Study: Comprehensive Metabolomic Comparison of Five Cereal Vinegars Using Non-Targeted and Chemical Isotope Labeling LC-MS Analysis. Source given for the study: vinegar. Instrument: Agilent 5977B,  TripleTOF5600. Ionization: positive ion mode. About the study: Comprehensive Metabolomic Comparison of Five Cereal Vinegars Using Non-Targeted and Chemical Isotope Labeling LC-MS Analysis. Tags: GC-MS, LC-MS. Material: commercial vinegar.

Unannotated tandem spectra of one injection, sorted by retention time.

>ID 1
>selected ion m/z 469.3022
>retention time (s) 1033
86.0984[100]
408.1476[83]
451.1638[65]
243.0817[64]
220.1245[61]
151.0795[50]
241.0917[32]
91.0546[10]

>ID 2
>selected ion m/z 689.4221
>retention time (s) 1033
350.1664[100]
245.1332[47]
217.1332[30]
411.1983[19]
367.2226[18]
540.1713[17]
253.1238[15]
213.1310[14]
217.1156[11]
384.2256[9]
437.3148[5]
70.0655[4]
227.1746[4]

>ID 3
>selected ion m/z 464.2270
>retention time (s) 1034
418.2534[100]
338.2058[60]
350.1351[30]
336.1876[30]
464.2313[26]
205.0888[23]
356.2091[23]
167.0656[21]
284.1326[21]
131.9905[19]
193.0602[17]
153.0522[15]
79.0535[14]
305.1600[14]
72.0809[14]
250.1108[13]
344.0280[8]
201.1436[6]
139.0453[5]
73.0469[3]

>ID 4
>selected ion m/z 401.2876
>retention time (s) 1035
401.2879[100]
315.0886[17]
383.1477[14]
330.1089[13]
217.0855[7]
208.0521[6]
167.0723[5]
269.0833[5]
291.0977[4]
247.0790[4]
323.1265[3]
279.1011[3]
351.1150[3]
247.1018[3]
368.1259[3]
221.0550[3]
219.0800[3]
319.1055[3]
248.0845[2]
202.0678[2]
293.0763[2]
191.0857[2]
301.0655[2]
263.1102[2]
343.1085[2]
337.0988[2]
239.0668[2]
283.0577[2]
203.0880[2]
258.0626[2]
193.0646[2]
231.0792[2]
156.0604[2]
205.0778[2]
267.0680[2]
351.1345[2]

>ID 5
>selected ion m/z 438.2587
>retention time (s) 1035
438.2532[100]
325.1728[46]
244.0922[22]
226.1102[12]
279.1713[9]
206.0829[7]
231.1052[5]
192.0701[5]
167.0680[5]
244.1229[4]
219.0934[4]
218.0877[4]
216.1081[3]
169.0768[3]
191.0627[3]
187.0744[3]
166.0418[3]
287.0874[3]
263.1739[3]
263.0921[3]
123.0402[3]
215.0896[3]
207.0912[3]
173.0602[2]
70.0665[2]
245.1228[2]
226.1260[2]
223.1436[2]
186.0932[2]
168.0708[1]

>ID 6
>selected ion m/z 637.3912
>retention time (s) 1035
393.2084[100]
506.2781[82]
280.1205[65]
478.3018[64]
319.1615[38]
365.2111[35]
637.3959[33]
280.1340[28]
506.3194[24]
455.3055[23]
183.1517[22]
70.0646[19]
324.2236[14]
197.0914[14]
619.3639[9]
269.1046[9]
183.1413[8]
211.1566[8]
211.1438[5]
86.0981[5]
455.3266[4]
371.1368[3]
337.2038[3]
296.2264[3]
288.1021[3]

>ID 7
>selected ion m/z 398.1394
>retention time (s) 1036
357.0980[100]
352.2161[83]
380.2101[69]
280.2258[59]
353.1141[44]
227.0780[35]
178.0672[31]
177.1024[31]
166.0621[30]
270.1226[14]
168.0984[11]
352.1084[11]
270.1013[10]

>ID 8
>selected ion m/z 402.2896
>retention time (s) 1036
402.2900[100]
316.0849[12]
384.1679[12]
384.1375[10]
283.0988[9]
340.1167[8]
277.0819[7]
266.0887[7]
348.1513[6]
331.0998[6]
331.1222[6]
291.0985[6]
264.0844[6]
167.0700[6]
247.0669[5]
209.1268[5]
356.1592[5]
168.0673[4]
276.0792[4]
268.0710[4]
248.0739[4]
137.0630[4]
242.0757[4]
207.0651[4]
207.1017[4]
203.1481[4]
186.0906[4]
315.0885[3]
270.0908[3]
165.0525[2]
72.0839[2]
156.0497[2]
369.1225[2]
82.0681[2]
292.1119[1]
242.0911[1]

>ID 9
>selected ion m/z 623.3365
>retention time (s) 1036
492.2938[100]
442.0811[95]
426.1796[93]
549.7703[53]
315.1210[40]
378.1490[22]

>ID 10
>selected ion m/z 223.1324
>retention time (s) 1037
207.0309[100]
190.9975[99]
162.9672[15]
133.0130[13]
160.9514[12]
164.9832[12]
175.9733[10]
118.9991[9]
73.0473[7]
188.9827[5]
149.0227[5]
115.0028[5]
209.0146[4]
189.0281[4]
75.0267[4]
132.9221[4]
189.0178[3]
176.9841[3]
193.1272[3]
209.0016[2]
121.0185[2]

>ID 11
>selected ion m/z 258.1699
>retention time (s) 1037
99.0436[100]
86.0973[61]
71.0506[43]
160.1322[23]
166.1212[22]
184.1119[9]
98.0571[8]
205.1181[7]
105.0663[7]
170.0936[7]
167.0711[4]
69.0680[4]
91.0567[3]
77.0403[3]
51.0254[2]
184.1378[2]

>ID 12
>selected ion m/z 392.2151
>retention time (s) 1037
392.2169[100]
149.0237[49]
150.0275[17]
275.2104[6]
374.1732[5]
261.0298[4]
346.1515[4]
233.0598[3]
121.0324[3]
359.0714[3]
192.0840[2]
148.1210[2]
81.0701[1]

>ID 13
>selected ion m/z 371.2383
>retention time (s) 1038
267.0002[100]
250.9671[63]
73.0487[33]
355.0713[27]
281.0488[24]
248.9905[19]
265.0149[15]
222.9353[12]
178.9657[8]
266.1508[7]
285.0143[7]
133.0140[7]
355.0491[7]
191.0023[6]
206.9930[6]
205.0108[5]
101.0576[5]
86.0976[5]
129.0536[5]
268.9713[5]
371.2405[4]
207.0348[4]
149.0409[3]
147.0631[3]
111.0418[3]
70.0657[3]
192.9742[3]
72.0822[3]
91.0599[3]
161.1376[3]
268.9879[3]
83.0512[3]
252.9422[2]
179.0004[2]

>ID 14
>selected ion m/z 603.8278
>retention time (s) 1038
86.1003[100]
299.1691[70]
120.0750[50]
509.3141[50]
166.0892[50]
292.1179[44]
292.1307[41]
181.0945[37]
136.0793[36]
568.1474[35]
518.2584[25]
183.1500[25]
464.7512[24]
239.1085[23]
227.1886[22]
275.0946[18]
101.0673[17]
464.2478[16]
420.1960[15]
147.0471[13]
271.1727[12]
271.1867[12]
257.1364[12]
136.0719[9]
211.1470[8]
339.2103[7]
297.1310[6]
276.1771[6]
249.1509[6]
233.0771[6]
164.0378[5]
70.0652[5]

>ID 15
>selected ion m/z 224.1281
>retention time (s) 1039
208.0313[100]
192.0013[87]
161.9541[14]
163.9679[13]
191.0024[10]
190.0269[10]
119.0048[8]
136.1114[7]
178.0898[6]
77.0408[6]
147.9288[6]
149.9518[4]
134.0100[3]
182.8923[3]
165.9894[3]
73.0497[3]
149.0173[3]
133.0108[3]
120.0007[3]
118.9194[3]
80.0517[2]

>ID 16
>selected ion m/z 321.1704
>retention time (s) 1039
144.1035[100]
120.0866[87]
189.1031[76]
259.1533[38]
129.0771[36]
207.0448[34]
179.0979[32]
178.0889[32]
275.1753[26]
132.0896[18]
303.1921[14]
273.1575[13]
173.0402[10]
145.0753[10]
132.0790[9]
105.0685[8]
93.0805[8]
79.0554[7]
67.0573[6]

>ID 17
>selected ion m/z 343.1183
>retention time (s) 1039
151.0763[100]
146.1205[41]
72.0814[37]
119.0475[26]
55.0561[23]
325.1961[22]
282.0876[18]
307.1948[17]
99.0442[15]
185.1110[13]
91.0528[12]
139.1012[11]
121.0667[11]
71.0495[10]
81.0354[10]
157.0006[9]
198.1178[7]
86.0996[7]
165.0289[6]
131.0778[6]
121.0993[5]
79.0561[4]
91.0597[3]
164.9845[3]
133.0979[3]
99.0511[2]
95.0501[2]
95.0845[2]
77.0394[2]

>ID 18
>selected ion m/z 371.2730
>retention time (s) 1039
266.9999[100]
250.9671[44]
73.0491[32]
355.0727[29]
281.0494[17]
248.9865[15]
265.0210[14]
222.9341[11]
339.0385[8]
147.0675[6]
207.0341[6]
101.0584[5]
129.0567[5]
178.9638[5]
83.0524[5]
133.0133[4]
207.0032[4]
192.9828[3]
205.0185[3]
149.0419[3]
268.9749[3]
285.0027[3]
111.0448[3]
278.9727[3]
86.0968[2]
151.0221[2]
72.0834[2]
70.0669[2]

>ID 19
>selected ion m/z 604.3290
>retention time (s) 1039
586.1925[100]
450.2053[88]
229.1519[83]
299.1633[71]
292.1360[71]
548.1829[64]
86.0973[64]
84.0424[50]
229.1242[42]
197.0605[39]
70.0688[29]
145.0719[17]
136.0793[16]
120.0788[15]

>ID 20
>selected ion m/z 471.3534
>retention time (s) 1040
86.0980[100]
340.2260[75]
453.1883[56]
227.1362[53]
199.1778[50]
245.1851[49]
227.1739[41]
351.1464[34]
425.1750[27]
435.1030[22]
345.1715[19]
199.1461[15]
227.1488[14]
113.0582[8]
157.1314[3]

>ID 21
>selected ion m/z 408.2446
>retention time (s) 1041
408.2409[100]
295.1598[48]
390.2730[9]
249.1565[8]
196.0875[7]
372.2334[3]
357.1205[3]
86.0988[2]
390.1945[1]
196.1020[1]
81.0708[1]

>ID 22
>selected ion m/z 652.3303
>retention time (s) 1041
634.3381[100]
263.1471[82]
635.2234[44]
652.3289[34]
390.2042[26]
249.1285[21]
120.0811[19]
263.1354[14]
286.1510[7]

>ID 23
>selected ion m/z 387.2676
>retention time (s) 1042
72.0825[100]
369.1604[86]
221.0981[67]
86.0994[62]
73.0825[43]
263.0815[36]
245.1054[35]
120.0800[34]
387.2638[33]
257.1127[27]
228.1074[25]
79.0561[25]
128.0618[19]
162.0583[14]
150.0649[14]
233.0594[13]
130.0731[13]
369.1387[11]
55.0589[8]
164.1011[7]
146.1209[7]

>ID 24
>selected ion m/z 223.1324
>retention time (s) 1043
207.0310[100]
190.9985[93]
162.9697[17]
133.0164[11]
160.9510[11]
118.9975[10]
164.9824[10]
175.9792[8]
73.0464[7]
115.0009[7]
75.0258[5]
189.0246[5]
178.9661[5]
209.0166[4]
189.0143[4]
149.0247[3]
121.0122[3]
117.0198[3]
132.9253[3]
162.9343[2]

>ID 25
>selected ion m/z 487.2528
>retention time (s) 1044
263.1455[100]
263.1293[100]
469.1859[92]
70.0638[52]
469.2512[33]
198.1168[11]

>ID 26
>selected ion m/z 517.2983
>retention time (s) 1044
517.3008[100]
344.1667[62]
499.2476[58]
481.2342[45]
86.0967[36]
243.1253[32]
211.1558[30]
345.0129[29]
183.1576[28]
213.1281[23]
183.1433[21]
261.1120[17]
86.1026[14]
189.0652[7]
183.1108[7]
135.0785[6]

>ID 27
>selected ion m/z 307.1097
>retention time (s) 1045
195.1119[100]
261.1700[34]
276.0960[26]
120.0840[21]
169.0946[14]
144.0783[13]
204.0804[11]
70.0667[11]
193.0974[11]
91.0566[10]
276.0749[9]
103.0443[8]
98.0647[8]
219.0914[8]
94.0660[8]
147.0802[6]
105.0735[5]
56.9716[4]
219.0810[4]
175.0788[3]
82.9828[2]
82.9918[2]
67.0572[2]

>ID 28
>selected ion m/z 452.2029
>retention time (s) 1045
434.2142[100]
362.1559[80]
234.1112[37]
213.0528[35]
317.0930[21]
134.0961[21]
257.1838[19]
84.0403[16]
137.0563[14]
88.0399[11]
322.0795[11]

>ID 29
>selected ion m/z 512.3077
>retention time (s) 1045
273.2238[100]
240.1048[94]
409.0948[92]
129.0676[86]
353.1757[85]
394.0613[60]
353.1871[28]
183.1423[20]
160.1272[19]
325.1693[14]
84.0494[7]

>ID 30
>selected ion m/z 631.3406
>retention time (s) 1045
631.3430[100]
614.2990[3]
402.2077[2]
347.1793[2]
603.2973[2]
614.3095[1]
460.2606[1]
392.2382[1]

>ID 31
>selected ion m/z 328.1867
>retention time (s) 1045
225.1527[100]
157.0979[81]
282.1651[30]
221.0743[26]
211.1528[19]
190.9942[12]
91.0509[6]
77.0394[4]

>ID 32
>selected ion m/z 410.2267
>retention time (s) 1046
154.0870[100]
267.1664[66]
267.1799[54]
116.0715[50]
182.0817[45]
136.0724[30]
138.0529[25]
126.0888[23]
70.0676[19]
277.1477[19]
164.0749[19]
229.1285[18]
138.0869[17]
203.0345[16]
295.1444[15]
267.1500[14]
249.1532[14]
132.1042[13]
120.0842[13]
164.0686[11]
138.0968[10]
279.1295[10]
261.1257[9]
149.0242[7]
95.0563[6]
86.1009[3]

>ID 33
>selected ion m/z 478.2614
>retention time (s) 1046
235.1208[100]
253.1308[52]
70.0679[49]
110.0719[34]
287.1564[33]
185.1120[27]
273.1610[22]
267.1695[21]
159.1146[16]
70.0641[16]
146.0740[16]
460.3199[14]
275.2070[11]

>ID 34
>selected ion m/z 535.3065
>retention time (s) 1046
535.3024[100]
392.2516[15]
229.1443[9]
517.3030[4]
279.1578[3]
178.0880[3]
166.0876[2]
131.0802[1]

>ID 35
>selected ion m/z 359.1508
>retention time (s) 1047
245.0830[100]
301.1067[67]
175.0768[51]
166.0864[49]
313.1047[45]
266.0826[21]
256.0883[20]
200.1299[18]
120.0816[14]
70.0683[11]

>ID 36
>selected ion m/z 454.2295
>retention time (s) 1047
454.2256[100]
311.1784[38]
311.1710[22]
204.1034[10]
341.1544[10]
311.1537[10]
295.1490[9]
131.0457[9]
194.0830[8]
72.0839[7]
70.0724[6]
96.0493[4]

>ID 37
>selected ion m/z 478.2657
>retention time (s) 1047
478.2627[100]
155.1086[15]
333.1512[14]
137.0587[11]
206.1044[11]
287.1591[10]
156.0747[10]
275.1974[10]
342.1417[7]
70.0691[7]
235.1205[6]
70.0624[5]
79.0533[3]

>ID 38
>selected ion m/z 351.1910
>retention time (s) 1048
234.1477[100]
86.0975[50]
121.0672[15]
262.1401[6]
103.0536[3]

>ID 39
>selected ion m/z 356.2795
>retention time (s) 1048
151.0744[100]
91.0554[19]
119.0471[18]
207.0933[9]
320.2597[8]
222.1244[6]
146.0594[5]
136.0481[4]
143.0732[4]
79.0533[3]
214.1448[3]
120.0824[3]
240.1963[2]
55.0577[2]
196.1322[2]

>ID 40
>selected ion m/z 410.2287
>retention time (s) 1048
267.1648[100]
154.0868[60]
392.2060[56]
182.0773[36]
136.0749[35]
164.0656[24]
116.0658[22]
291.1753[21]
86.1001[20]
295.1684[16]
196.0541[13]
182.0693[13]
126.0878[12]
138.0535[11]
70.0642[11]
108.0797[10]
116.0778[7]
108.0922[7]
182.1113[4]
166.0519[4]
